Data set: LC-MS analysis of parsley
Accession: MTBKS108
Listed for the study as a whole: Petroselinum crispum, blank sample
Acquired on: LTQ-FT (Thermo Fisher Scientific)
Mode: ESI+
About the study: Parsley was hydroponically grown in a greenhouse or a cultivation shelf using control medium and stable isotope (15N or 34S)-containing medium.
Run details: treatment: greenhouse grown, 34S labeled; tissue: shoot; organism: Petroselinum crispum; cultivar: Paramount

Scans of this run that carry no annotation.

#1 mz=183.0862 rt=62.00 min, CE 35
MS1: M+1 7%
big peaks (> 40 %): 147.0898; 164.9728. mid-size peaks (10–40 %): 129.0187; 141.9751. small peaks (≤ 10 %): 68.9705; 99.0082; 110.9529; 122.9386.

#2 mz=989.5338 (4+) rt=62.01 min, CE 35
big peaks (> 40 %): 905.2562; 909.7679; 1068.1045; 1068.8348; 1117.4932; 1118.3204; 1202.8953. mid-size peaks (10–40 %): 774.4407; 775.2568; 859.8171; 860.6506; 906.0238; 908.9172; 1067.4231; 1173.8135; 1202.1204; 1203.8373; 1357.8409.

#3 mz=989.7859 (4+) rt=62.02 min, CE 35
big peaks (> 40 %): 860.1078; 905.4877; 1068.2815; 1069.2788; 1118.0486; 1203.3159; 1358.2357. mid-size peaks (10–40 %): 775.0726; 906.2412; 909.1410; 909.9158; 1119.1702; 1174.3779; 1175.1956; 1202.4031; 1204.4497; 1240.6101; 1357.2754.

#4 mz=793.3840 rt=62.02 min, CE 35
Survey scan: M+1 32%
big peaks (> 40 %): 307.3777; 341.2114; 415.3550; 433.2386; 451.3300; 631.2094. mid-size peaks (10–40 %): 323.2097; 325.3196; 335.2839; 347.3136; 349.2649; 359.3008; 377.3148; 391.2356; 469.4586; 613.2953; 696.2114; 775.4689.

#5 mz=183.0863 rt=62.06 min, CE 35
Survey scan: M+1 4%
big peaks (> 40 %): 147.0902; 164.9819. mid-size peaks (10–40 %): 128.9994; 141.8732. small peaks (≤ 10 %): 68.9855; 98.9895; 111.0173; 123.0622.

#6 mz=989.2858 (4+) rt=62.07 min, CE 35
big peaks (> 40 %): 905.2161; 1067.5712; 1068.4746; 1117.3489; 1202.6898. mid-size peaks (10–40 %): 774.4691; 859.4182; 860.3979; 906.0193; 908.8850; 909.6316; 1118.1772; 1174.2678; 1201.5952; 1203.6455; 1238.4869; 1357.1840; 1358.1688.

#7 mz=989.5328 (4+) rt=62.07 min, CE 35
big peaks (> 40 %): 910.0463; 1068.0391; 1068.7773; 1117.2277; 1118.1959; 1202.5714; 1203.3789; 1357.9305. mid-size peaks (10–40 %): 774.6199; 775.2979; 859.5205; 860.6620; 905.4583; 909.0229; 1067.3231; 1173.8889; 1175.0195; 1357.0375.

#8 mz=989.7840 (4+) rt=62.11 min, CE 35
big peaks (> 40 %): 905.8022; 909.7162; 1067.9529; 1068.8450; 1117.8125; 1203.1881. mid-size peaks (10–40 %): 775.4894; 860.2006; 861.0045; 908.7747; 910.5099; 1069.7451; 1118.7611; 1174.5676; 1202.2559; 1204.3353; 1240.5591; 1358.3822.

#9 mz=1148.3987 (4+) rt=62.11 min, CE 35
big peaks (> 40 %): 961.4692; 1334.1361; 1334.9858; 1419.5165. mid-size peaks (10–40 %): 770.4622; 826.7843; 876.4939; 904.9774; 925.8896; 962.3037; 1369.9935; 1370.9083; 1420.4346; 1469.1395; 1525.3622. small peaks (≤ 10 %): 1470.0150; 1526.4011; 1609.3909.

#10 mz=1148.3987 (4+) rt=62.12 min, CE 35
big peaks (> 40 %): 876.6411; 926.1746; 961.3739; 962.1077; 1335.0758; 1335.8300; 1371.0922. mid-size peaks (10–40 %): 770.6666; 827.1012; 1334.3729; 1370.2699; 1419.8510; 1420.7076; 1469.2113; 1470.0601. small peaks (≤ 10 %): 911.8131; 1526.0483; 1526.8702.

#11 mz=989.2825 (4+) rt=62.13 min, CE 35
big peaks (> 40 %): 905.1328; 909.5885; 1067.4357; 1068.2175; 1117.5392; 1202.1150; 1203.0562. mid-size peaks (10–40 %): 774.6188; 859.4852; 905.8804; 908.7650; 1069.0966; 1116.6680; 1118.4014; 1174.0244; 1240.5142; 1356.9860; 1358.0546.

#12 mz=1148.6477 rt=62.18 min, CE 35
big peaks (> 40 %): 827.0929; 926.1128; 961.6202. mid-size peaks (10–40 %): 770.4833; 819.9662; 869.5969; 876.3276; 877.0370. small peaks (≤ 10 %): 705.2998; 761.5753; 810.8611; 818.6718; 867.6897; 904.8876; 912.0623; 939.2351; 952.8403; 1101.9551.

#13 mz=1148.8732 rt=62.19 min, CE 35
big peaks (> 40 %): 961.5894. mid-size peaks (10–40 %): 770.5521; 826.9215; 827.5261; 876.3691; 877.1377; 925.8877; 926.5862; 962.5325. small peaks (≤ 10 %): 622.4327; 713.9129; 761.8302; 818.1283; 867.7081; 869.6135; 904.8898; 905.5925; 911.9897.

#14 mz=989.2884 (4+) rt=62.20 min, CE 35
big peaks (> 40 %): 905.4241; 908.7549; 909.6254; 1067.3879; 1068.0944; 1068.8083; 1117.4512; 1201.8695; 1202.8231; 1357.3076. mid-size peaks (10–40 %): 774.6018; 859.5724; 860.6610; 904.7246; 1118.5132; 1174.3391; 1203.6643; 1240.0341.

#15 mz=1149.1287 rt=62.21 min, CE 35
big peaks (> 40 %): 826.8850; 876.6379; 926.0565; 961.4108; 962.2047. mid-size peaks (10–40 %): 761.8712; 770.3753; 771.0208; 818.1771; 827.5061; 877.5763; 905.1360; 927.0363; 952.6711. small peaks (≤ 10 %): 820.0803; 869.3241; 912.1631; 1137.8169.

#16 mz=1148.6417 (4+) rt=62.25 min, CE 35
big peaks (> 40 %): 876.6173; 926.1201; 961.4807; 1334.5762; 1335.3936; 1370.0148. mid-size peaks (10–40 %): 770.3517; 826.8826; 827.6306; 952.8101; 962.1483; 1370.7777; 1419.2731; 1420.0421; 1468.9347; 1469.6664; 1526.3287. small peaks (≤ 10 %): 905.0157.

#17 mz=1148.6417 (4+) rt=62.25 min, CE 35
big peaks (> 40 %): 961.6268; 1334.6759. mid-size peaks (10–40 %): 826.9335; 876.6310; 926.0991; 1370.0638; 1419.1573; 1419.9604; 1468.9215. small peaks (≤ 10 %): 713.9101; 770.3295; 819.9371; 827.5941; 904.9858; 1370.8430; 1469.6373; 1525.4302; 1526.4031.

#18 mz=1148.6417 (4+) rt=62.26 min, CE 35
big peaks (> 40 %): 926.1626; 1335.4532. mid-size peaks (10–40 %): 770.2863; 826.8887; 876.4637; 877.3462; 905.1406; 961.4380; 962.0848; 1334.5131; 1370.1061; 1370.7423; 1371.4440; 1420.1112; 1420.8920; 1469.3950; 1470.2616; 1526.5386.

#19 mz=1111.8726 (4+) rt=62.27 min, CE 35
big peaks (> 40 %): 1518.5828. mid-size peaks (10–40 %): 648.4000; 705.0064; 1012.5269; 1013.2091; 1519.4847. small peaks (≤ 10 %): 582.9650; 590.9893; 591.9120; 639.5135; 696.1882; 1050.4712; 1182.6682; 1295.5903; 1363.9899; 1364.7029; 1408.7301; 1575.6335.

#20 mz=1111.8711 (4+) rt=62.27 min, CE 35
big peaks (> 40 %): 704.9958; 1518.7235; 1519.4735. mid-size peaks (10–40 %): 648.2617; 1012.7106; 1013.3562; 1364.0464; 1408.6780. small peaks (≤ 10 %): 591.6780; 639.5050; 696.1934; 859.3850; 860.2692; 1051.2324; 1364.8207; 1409.7954; 1413.9927; 1575.3149.

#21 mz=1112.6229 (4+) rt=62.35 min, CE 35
big peaks (> 40 %): 705.0510; 1518.6981; 1519.3762. mid-size peaks (10–40 %): 648.4289; 1013.0820; 1363.9584; 1408.7388. small peaks (≤ 10 %): 591.9767; 859.5890; 1050.7046; 1295.7139; 1364.8434; 1409.6603; 1486.4077; 1518.0541; 1520.7195; 1575.1039; 1575.9315.

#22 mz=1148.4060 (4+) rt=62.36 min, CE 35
big peaks (> 40 %): 961.6653; 1334.5704; 1335.3876; 1370.1315. mid-size peaks (10–40 %): 770.5726; 826.8350; 876.4318; 925.9294; 926.5396; 1370.9673; 1419.6543; 1420.3024; 1469.2123; 1525.6233; 1526.4445. small peaks (≤ 10 %): 827.7064; 911.8655; 1470.0167.

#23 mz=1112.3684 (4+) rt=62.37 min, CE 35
big peaks (> 40 %): 1518.5702. mid-size peaks (10–40 %): 648.2887; 704.9466; 1012.8453; 1519.4081. small peaks (≤ 10 %): 591.6945; 639.5310; 648.9567; 695.7660; 859.6035; 1050.5024; 1295.5135; 1363.6835; 1364.4274; 1408.6986; 1409.8556; 1550.5699; 1575.6876.

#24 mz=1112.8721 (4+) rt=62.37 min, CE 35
big peaks (> 40 %): 1519.5922. mid-size peaks (10–40 %): 648.3301; 705.0125; 1013.4709; 1365.0082; 1518.6238. small peaks (≤ 10 %): 591.8069; 649.0950; 696.0960; 705.9662; 859.6401; 1012.7781; 1050.7614; 1295.6328; 1364.1530; 1408.6691; 1409.6849; 1575.9272.

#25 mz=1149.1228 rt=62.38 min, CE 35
big peaks (> 40 %): 876.4656; 961.6482. mid-size peaks (10–40 %): 770.6099; 820.1655; 827.0972; 877.0658; 911.9417; 925.9039; 926.6505; 962.5117. small peaks (≤ 10 %): 713.7665; 867.7174; 869.7445; 904.8314; 905.4802; 912.6669; 938.2625; 953.1217.

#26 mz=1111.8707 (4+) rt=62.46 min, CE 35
big peaks (> 40 %): 704.8323; 1518.6456; 1519.4865. mid-size peaks (10–40 %): 648.4638; 696.1571; 705.4686; 1013.0356; 1364.1687; 1408.7335; 1575.4910. small peaks (≤ 10 %): 592.1093; 859.4581; 860.1367; 1013.8492; 1050.6394; 1295.7750; 1364.8981; 1409.8071.

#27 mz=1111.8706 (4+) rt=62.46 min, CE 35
big peaks (> 40 %): 704.9480; 1518.3014; 1519.0250. mid-size peaks (10–40 %): 648.4263; 1012.7152; 1364.0145; 1408.7958. small peaks (≤ 10 %): 591.7322; 639.3519; 691.0173; 695.9111; 859.4974; 1013.3673; 1050.5809; 1364.9520; 1413.2838; 1486.4299; 1575.1124.

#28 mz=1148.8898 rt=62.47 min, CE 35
big peaks (> 40 %): 876.4052; 926.1510; 961.4314; 962.0957. mid-size peaks (10–40 %): 714.0284; 770.5383; 826.9302; 827.6462; 877.0490; 904.8973; 912.1426; 952.9257. small peaks (≤ 10 %): 820.1907; 848.3000; 862.1826; 867.8685; 916.9332; 938.0415.

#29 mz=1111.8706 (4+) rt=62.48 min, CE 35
big peaks (> 40 %): 1518.4679. mid-size peaks (10–40 %): 648.2128; 704.8761; 1012.5944; 1363.8297. small peaks (≤ 10 %): 591.8532; 691.0110; 696.0083; 705.6580; 859.5774; 988.3719; 1050.3796; 1408.8058; 1575.1804.

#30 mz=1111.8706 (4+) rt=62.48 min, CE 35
big peaks (> 40 %): 1519.2482. mid-size peaks (10–40 %): 648.2488; 704.7641; 705.5881; 1013.3792; 1520.1320. small peaks (≤ 10 %): 591.8895; 648.9712; 696.0613; 859.6385; 1012.7297; 1051.3748; 1364.3430; 1365.0663; 1408.6689; 1409.7256; 1518.3834; 1576.0195.

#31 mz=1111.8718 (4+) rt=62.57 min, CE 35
big peaks (> 40 %): 1519.4115. mid-size peaks (10–40 %): 648.4861; 705.1000; 821.3142; 950.3695; 1013.4238. small peaks (≤ 10 %): 591.7827; 696.0822; 859.4537; 983.3883; 1050.8281; 1364.1012; 1364.7867; 1408.7457; 1409.7500; 1518.2992; 1521.0017; 1576.0189.

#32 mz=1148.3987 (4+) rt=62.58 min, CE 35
big peaks (> 40 %): 961.3770; 1334.6232; 1335.4041; 1370.1791; 1419.6078. mid-size peaks (10–40 %): 770.3337; 827.0393; 876.4886; 877.1316; 926.0050; 926.6633; 962.1458; 1371.0096; 1420.4891; 1469.0692; 1469.8756; 1525.9670. small peaks (≤ 10 %): 869.4384.

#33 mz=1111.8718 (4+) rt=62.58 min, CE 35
big peaks (> 40 %): 1518.4221. mid-size peaks (10–40 %): 648.4758; 704.9551; 1012.8722; 1574.9773. small peaks (≤ 10 %): 526.5582; 591.8826; 639.2599; 695.9363; 821.3129; 950.4310; 983.4568; 998.4242; 1295.5591; 1363.7941; 1364.8555; 1408.5658; 1519.4570.

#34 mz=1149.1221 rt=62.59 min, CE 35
big peaks (> 40 %): 827.1439; 876.6709; 926.1748; 961.4297; 962.1829. mid-size peaks (10–40 %): 770.5210; 818.3396; 819.9683; 869.6328; 877.4985; 905.1626; 912.1069. small peaks (≤ 10 %): 714.1511; 826.4919; 828.0867; 867.6322; 917.2194; 927.0217.

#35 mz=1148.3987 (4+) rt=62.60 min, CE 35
big peaks (> 40 %): 1334.3732; 1419.4327. mid-size peaks (10–40 %): 761.2784; 770.4808; 826.9302; 876.5034; 925.7559; 961.4904; 1369.9480; 1468.8075; 1525.2062. small peaks (≤ 10 %): 817.9894; 905.0815; 912.1533; 917.1969; 947.5790; 1469.4369; 1609.2234.

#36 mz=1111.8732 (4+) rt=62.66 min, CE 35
big peaks (> 40 %): 1518.4501. mid-size peaks (10–40 %): 648.2903; 704.8360; 821.4504; 950.3230; 1012.6692. small peaks (≤ 10 %): 639.2639; 649.0344; 675.3469; 696.0421; 809.8245; 863.3989; 875.3900; 983.2611; 1363.8075; 1408.6025; 1486.3451; 1575.0635.

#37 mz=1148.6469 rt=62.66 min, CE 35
big peaks (> 40 %): 876.3472; 926.0065; 961.6138. mid-size peaks (10–40 %): 770.4022; 826.8927; 876.9543; 905.0814; 952.6063. small peaks (≤ 10 %): 686.8231; 704.9377; 713.6865; 820.0518; 867.7588; 869.2709; 912.0104; 917.1824; 926.6716; 1137.2192.

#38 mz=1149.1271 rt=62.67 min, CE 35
big peaks (> 40 %): 876.6986; 961.7227. mid-size peaks (10–40 %): 770.5605; 826.9130; 827.5863; 905.0995; 925.9221; 926.7749; 962.6152. small peaks (≤ 10 %): 714.0586; 761.7070; 820.5420; 867.6285; 869.5804; 877.5676; 912.1224; 917.2377; 952.6541.

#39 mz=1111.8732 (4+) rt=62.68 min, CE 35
big peaks (> 40 %): 1519.6769; 1520.5194. mid-size peaks (10–40 %): 648.5633; 704.9365; 705.5886; 821.3960; 950.4252; 983.4316; 1013.4905; 1014.1506; 1364.9659; 1518.9073. small peaks (≤ 10 %): 696.1832; 859.7612; 1365.8652; 1408.7841; 1409.8357; 1576.8192.

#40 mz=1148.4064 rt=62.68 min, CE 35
big peaks (> 40 %): 826.8486; 876.6104; 926.0349; 961.4883. mid-size peaks (10–40 %): 761.5190; 770.3130; 827.4790; 905.1584; 912.0482; 962.3699. small peaks (≤ 10 %): 661.1843; 686.4346; 706.0331; 713.8578; 818.9108; 848.4536; 858.4146; 994.5059.

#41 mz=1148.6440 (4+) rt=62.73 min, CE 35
big peaks (> 40 %): 876.3632; 926.0408; 961.4838; 1334.2115; 1334.9855; 1369.9943; 1419.4681. mid-size peaks (10–40 %): 770.4713; 826.9290; 867.7002; 877.0148; 904.9669; 962.1584; 1370.8414; 1420.2892; 1468.9219; 1469.6678; 1525.6166.

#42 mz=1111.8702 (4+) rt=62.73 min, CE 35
big peaks (> 40 %): 1519.8748. mid-size peaks (10–40 %): 648.7761; 704.8608; 705.4672; 950.3517; 1013.7646; 1518.8187. small peaks (≤ 10 %): 592.0348; 696.2126; 821.3674; 859.7583; 983.3413; 1365.0624; 1365.9681; 1408.8021; 1409.8132; 1521.0270; 1576.5499.

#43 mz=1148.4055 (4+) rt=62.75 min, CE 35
big peaks (> 40 %): 961.5905; 1334.1812; 1334.7916; 1369.7872; 1469.0795. mid-size peaks (10–40 %): 826.8213; 867.8354; 876.3348; 877.0813; 911.9169; 925.8502; 1370.4188; 1419.4142; 1420.0258; 1525.3663. small peaks (≤ 10 %): 762.1345; 820.1653; 1673.7880.

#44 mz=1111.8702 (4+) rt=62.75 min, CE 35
big peaks (> 40 %): 1518.5360. mid-size peaks (10–40 %): 648.3325; 704.8264; 1012.6859; 1363.7050; 1408.7885; 1574.7198. small peaks (≤ 10 %): 395.2962; 591.5885; 640.2159; 647.1659; 696.1432; 753.3636; 859.6715; 1008.7346; 1093.0425; 1519.9049; 1631.6331.

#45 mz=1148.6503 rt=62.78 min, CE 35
big peaks (> 40 %): 827.0342; 876.6062; 925.8604; 961.5746. mid-size peaks (10–40 %): 770.5497; 820.0923; 869.5653; 905.0233; 911.9462; 926.6444. small peaks (≤ 10 %): 617.8965; 622.5243; 686.4140; 714.0800; 762.2480; 916.9625; 938.1082; 952.3835.

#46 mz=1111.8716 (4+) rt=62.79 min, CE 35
big peaks (> 40 %): 1519.6381; 1520.5369. mid-size peaks (10–40 %): 648.2944; 649.0582; 704.8763; 705.6095; 821.4362; 950.3871; 1013.9260; 1365.0143. small peaks (≤ 10 %): 592.0969; 696.1942; 983.4160; 1051.3608; 1365.9393; 1408.7123; 1409.7775; 1518.6644.

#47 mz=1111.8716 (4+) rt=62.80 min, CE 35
big peaks (> 40 %): 705.0391; 1518.3843. mid-size peaks (10–40 %): 1012.6033. small peaks (≤ 10 %): 557.3105; 582.6724; 648.4113; 692.7734; 855.2299; 888.7496; 998.5967; 1035.8691; 1050.3125; 1068.2986; 1069.5916; 1164.7208; 1187.3539; 1519.6556; 1574.7164.

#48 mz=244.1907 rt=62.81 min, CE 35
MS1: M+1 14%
big peaks (> 40 %): 226.1673.

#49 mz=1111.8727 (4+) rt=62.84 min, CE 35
big peaks (> 40 %): 1518.2942; 1518.9991. mid-size peaks (10–40 %): 648.3067; 704.8051; 1012.6611; 1364.4086. small peaks (≤ 10 %): 591.8932; 705.4591; 821.3422; 859.4426; 950.4185; 983.4049; 1013.4067; 1050.6311; 1363.6366; 1408.7087; 1574.9452; 1575.8661.

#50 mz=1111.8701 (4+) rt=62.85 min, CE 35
big peaks (> 40 %): 705.0112; 1518.6458; 1519.2695. mid-size peaks (10–40 %): 648.2154; 821.3491; 950.3768; 1013.1699; 1364.0645; 1364.7025; 1408.7740; 1519.9786. small peaks (≤ 10 %): 591.6553; 639.5305; 696.1642; 859.8683; 983.3457; 1518.0023; 1575.7855.

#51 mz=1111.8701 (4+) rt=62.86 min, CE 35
big peaks (> 40 %): 1518.3875. mid-size peaks (10–40 %): 648.5061; 704.7450. small peaks (≤ 10 %): 310.4511; 526.5044; 591.8944; 696.5444; 818.8055; 885.2537; 947.6680; 988.4626; 1012.5232; 1021.5972; 1025.5859; 1234.7035; 1408.7866; 1486.7802; 1691.7581.

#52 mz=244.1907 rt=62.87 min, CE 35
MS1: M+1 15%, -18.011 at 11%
big peaks (> 40 %): 226.1409.

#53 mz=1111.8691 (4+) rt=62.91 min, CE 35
big peaks (> 40 %): 704.9956; 1518.6512; 1519.3752. mid-size peaks (10–40 %): 648.5056; 1013.0283; 1364.5734; 1408.6851; 1575.6664. small peaks (≤ 10 %): 592.1427; 639.5378; 696.0345; 821.3782; 859.4683; 860.1428; 950.3398; 1050.8829; 1363.7833; 1632.1381.

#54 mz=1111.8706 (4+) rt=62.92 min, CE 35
big peaks (> 40 %): 704.9473; 1518.6194. mid-size peaks (10–40 %): 648.6340; 1013.1276; 1519.4099. small peaks (≤ 10 %): 583.0919; 591.8137; 647.9707; 695.8530; 821.4510; 859.4393; 1012.4785; 1088.3235; 1363.9772; 1364.6918; 1408.7894; 1409.8389; 1575.5834.

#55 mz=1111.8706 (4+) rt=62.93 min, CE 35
big peaks (> 40 %): 1519.1125; 1519.9667. mid-size peaks (10–40 %): 648.3597; 704.8701; 705.5783; 1013.4624; 1364.7184. small peaks (≤ 10 %): 591.9131; 639.4553; 649.0314; 696.2158; 821.3877; 859.4084; 950.3629; 1408.6722; 1518.0046; 1520.8497; 1576.3147.

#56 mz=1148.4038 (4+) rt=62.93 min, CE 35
big peaks (> 40 %): 876.5447; 961.5068; 1334.5521; 1335.3722. mid-size peaks (10–40 %): 770.3939; 827.0679; 911.8677; 926.0897; 962.2614; 1369.9813; 1370.7372; 1419.6337; 1420.3010; 1468.9906; 1469.7704; 1525.9008. small peaks (≤ 10 %): 877.5679; 1357.8229.

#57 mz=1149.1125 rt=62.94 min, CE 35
big peaks (> 40 %): 876.6593; 926.2935; 961.6884. mid-size peaks (10–40 %): 770.6428; 826.9113; 827.6136; 962.6178. small peaks (≤ 10 %): 686.5029; 687.4092; 714.1047; 762.3583; 818.0302; 867.6348; 877.5767; 904.8345; 905.6898; 912.1472; 952.5889.

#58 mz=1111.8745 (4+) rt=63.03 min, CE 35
big peaks (> 40 %): 704.9279; 1518.5973; 1519.3990. mid-size peaks (10–40 %): 648.3199; 1013.1063; 1408.6427. small peaks (≤ 10 %): 591.7167; 592.5220; 639.5929; 648.9339; 695.9520; 859.7710; 1050.8147; 1363.6278; 1364.2903; 1364.9969; 1575.2095; 1575.8955.

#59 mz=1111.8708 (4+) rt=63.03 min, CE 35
big peaks (> 40 %): 1518.6127. mid-size peaks (10–40 %): 648.3466; 705.0122; 1012.8301; 1519.4338. small peaks (≤ 10 %): 535.2051; 591.7375; 696.0013; 859.3356; 860.0588; 1050.4325; 1295.6449; 1363.7057; 1364.5419; 1408.6849; 1469.9313; 1574.7950; 1575.7106.

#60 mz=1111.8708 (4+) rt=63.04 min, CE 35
big peaks (> 40 %): 1519.6769. mid-size peaks (10–40 %): 648.5298; 704.8560; 705.5345; 1013.4003; 1364.9000; 1518.6144. small peaks (≤ 10 %): 591.7444; 639.5752; 696.1837; 821.3860; 859.6339; 1050.9575; 1364.0758; 1408.8535; 1409.8099; 1575.6393; 1576.4220.

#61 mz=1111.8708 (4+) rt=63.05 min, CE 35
big peaks (> 40 %): 1518.6154. mid-size peaks (10–40 %): 648.4490; 704.8220; 1012.6716. small peaks (≤ 10 %): 639.6205; 696.3806; 705.4356; 859.4089; 1050.3851; 1234.3954; 1295.3829; 1363.6141; 1364.3738; 1408.7167; 1413.5229; 1519.7959; 1575.0668; 1576.1494.

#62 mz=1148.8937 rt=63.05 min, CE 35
big peaks (> 40 %): 827.0886; 876.4351; 926.1083; 961.4780; 962.1790. mid-size peaks (10–40 %): 713.9285; 770.4971; 877.0657; 905.2087; 912.0277. small peaks (≤ 10 %): 686.6036; 762.3030; 820.0310; 862.2169; 867.8562; 917.2206; 926.9927; 952.4447.

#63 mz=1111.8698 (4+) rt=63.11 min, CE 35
big peaks (> 40 %): 705.0211; 1518.6890; 1519.3746; 1520.0029. mid-size peaks (10–40 %): 648.3831; 1013.4326; 1364.8815; 1408.6813. small peaks (≤ 10 %): 591.8837; 695.7749; 696.4587; 706.1203; 859.6334; 1012.6433; 1050.7264; 1295.6696; 1409.7133; 1576.0449.

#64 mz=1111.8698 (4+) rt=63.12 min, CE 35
big peaks (> 40 %): 1518.6600. mid-size peaks (10–40 %): 704.9147; 1012.7747. small peaks (≤ 10 %): 639.4948; 648.3412; 696.2338; 736.8496; 753.5278; 859.9420; 1050.6829; 1094.7551; 1295.6212; 1363.6946; 1364.4430; 1408.6377; 1470.6742; 1520.2972; 1575.2760.

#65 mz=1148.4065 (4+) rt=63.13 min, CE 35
big peaks (> 40 %): 926.3036; 961.6475; 1334.4929; 1335.4110. mid-size peaks (10–40 %): 770.5837; 827.1063; 876.3718; 877.0673; 904.9211; 962.5970; 1370.0116; 1370.7957; 1419.5392; 1420.3251; 1468.9761; 1469.8077; 1526.0643. small peaks (≤ 10 %): 867.6475.

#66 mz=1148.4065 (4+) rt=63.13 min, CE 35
big peaks (> 40 %): 876.6244; 961.6565; 1334.5569; 1335.2057; 1335.8466; 1370.6429; 1420.1300. mid-size peaks (10–40 %): 770.2888; 826.8584; 827.4664; 925.8962; 926.5735; 1371.5590; 1419.3955; 1420.9760; 1469.2040; 1470.0541; 1526.3832.

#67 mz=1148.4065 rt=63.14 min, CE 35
big peaks (> 40 %): 876.4346; 925.9014; 961.4960. mid-size peaks (10–40 %): 770.3723; 818.2490; 826.8673; 827.5286; 926.5532. small peaks (≤ 10 %): 622.4974; 686.5317; 713.5572; 761.7692; 819.8656; 867.5337; 905.3207; 952.4064; 994.6467; 1045.3481.

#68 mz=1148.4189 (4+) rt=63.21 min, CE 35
big peaks (> 40 %): 961.5669; 1334.6427; 1369.9667; 1419.4969. mid-size peaks (10–40 %): 826.7980; 876.3905; 926.0598; 1468.6578; 1469.4562; 1526.1099. small peaks (≤ 10 %): 770.5309; 827.4690; 877.0128; 1333.9681; 1370.8331; 1525.2465; 1609.3190; 1673.9293.

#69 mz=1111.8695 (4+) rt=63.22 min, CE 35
big peaks (> 40 %): 1518.2848. mid-size peaks (10–40 %): 648.2874; 704.9739; 859.5422; 1012.6118; 1363.7954; 1408.7938; 1519.1346. small peaks (≤ 10 %): 583.0338; 591.8478; 625.6899; 696.0042; 1050.3771; 1069.3823; 1295.7119; 1469.7847; 1574.6095; 1575.3132.

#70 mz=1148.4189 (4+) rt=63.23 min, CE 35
big peaks (> 40 %): 876.6355; 961.6785; 1334.5277; 1335.2162; 1335.8643; 1370.3844; 1420.1649; 1470.0499. mid-size peaks (10–40 %): 770.7783; 826.8687; 827.5850; 925.9453; 926.5851; 962.6772; 1371.4014; 1419.3773; 1420.9840; 1526.5615.

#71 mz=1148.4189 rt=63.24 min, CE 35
big peaks (> 40 %): 876.6440; 926.0385; 961.3804. mid-size peaks (10–40 %): 770.4499; 820.1671; 826.8019; 856.5985; 869.5850; 905.1459; 912.0133; 962.0674. small peaks (≤ 10 %): 650.0190; 657.4911; 678.1346; 713.9650; 867.7383; 938.2092; 952.6238.

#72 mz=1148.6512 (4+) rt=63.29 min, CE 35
big peaks (> 40 %): 876.5745; 926.1398; 961.6543; 1334.2640; 1334.9359; 1370.4562; 1419.9048. mid-size peaks (10–40 %): 770.4140; 826.8909; 1369.7346; 1419.2035; 1468.9124; 1469.8621; 1525.5726. small peaks (≤ 10 %): 713.8077; 818.1171; 925.5330; 938.1710.

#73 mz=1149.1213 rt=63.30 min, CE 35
big peaks (> 40 %): 876.6122; 926.1960; 961.4465; 962.1256. mid-size peaks (10–40 %): 686.6544; 770.4973; 818.3710; 826.8806; 827.5327; 905.1906; 912.0194; 927.1177; 952.6886. small peaks (≤ 10 %): 761.7118; 771.3313; 819.7708; 877.4746; 938.9187.

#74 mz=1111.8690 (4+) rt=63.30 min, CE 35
big peaks (> 40 %): 1520.0714. mid-size peaks (10–40 %): 648.4727; 704.8667; 705.5679; 1013.6312; 1365.4738; 1519.0332. small peaks (≤ 10 %): 591.9973; 696.0943; 859.6542; 1012.7651; 1051.2538; 1364.5399; 1408.7228; 1409.7377; 1487.3180; 1576.0428; 1577.1196.
